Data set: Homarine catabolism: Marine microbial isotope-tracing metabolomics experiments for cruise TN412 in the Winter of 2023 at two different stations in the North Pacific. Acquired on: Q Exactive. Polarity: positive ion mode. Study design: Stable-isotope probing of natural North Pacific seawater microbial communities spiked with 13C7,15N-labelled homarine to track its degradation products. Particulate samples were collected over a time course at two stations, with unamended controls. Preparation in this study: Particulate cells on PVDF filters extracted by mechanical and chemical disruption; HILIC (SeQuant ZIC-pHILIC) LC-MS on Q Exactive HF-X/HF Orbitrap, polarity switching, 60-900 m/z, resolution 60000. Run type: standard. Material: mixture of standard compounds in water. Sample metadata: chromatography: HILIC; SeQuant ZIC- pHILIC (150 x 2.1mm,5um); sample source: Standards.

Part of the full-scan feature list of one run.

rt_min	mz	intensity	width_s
19.10	376.907	3.3e4	17
19.10	560.799	3.0e4	8
19.10	306.852	2.7e4	17
19.10	442.867	2.7e4	16
19.11	95.050	1.9e5	64
19.11	321.883	8.3e4	14
19.11	556.827	7.4e4	11
19.11	566.738	2.7e4	7
19.13	326.839	3.9e4	17
19.13	367.865	3.8e4	18
19.13	399.860	3.2e4	14
19.15	75.056	1.8e5	240
19.15	360.906	8.2e4	18
19.18	77.039	3.4e4	9
19.36	142.006	2.9e4	18
19.38	274.994	4.9e4	157
19.39	114.119	4.7e4	112
19.39	136.062	4.2e4	88
19.43	296.926	5.8e4	111
19.43	142.005	2.9e4	5
19.46	75.056	1.8e5	11
19.49	90.092	1.7e5	119
19.57	235.098	8.5e4	23
19.57	142.006	3.9e4	9
19.58	102.092	2.2e5	11
19.60	197.101	7.0e4	22
19.60	176.116	6.3e4	21
19.60	158.093	5.0e4	23
19.60	219.109	3.0e4	20
19.63	342.855	3.4e4	14
19.63	77.039	3.2e4	22
19.63	313.075	3.0e4	21
19.65	354.926	3.5e4	14
19.66	130.098	5.4e4	22
19.68	337.899	1.8e5	13
19.68	275.940	2.6e4	44
19.74	72.081	1.6e5	62
19.74	112.062	8.1e4	19
19.77	228.196	1.3e5	415
19.77	202.922	2.7e4	35
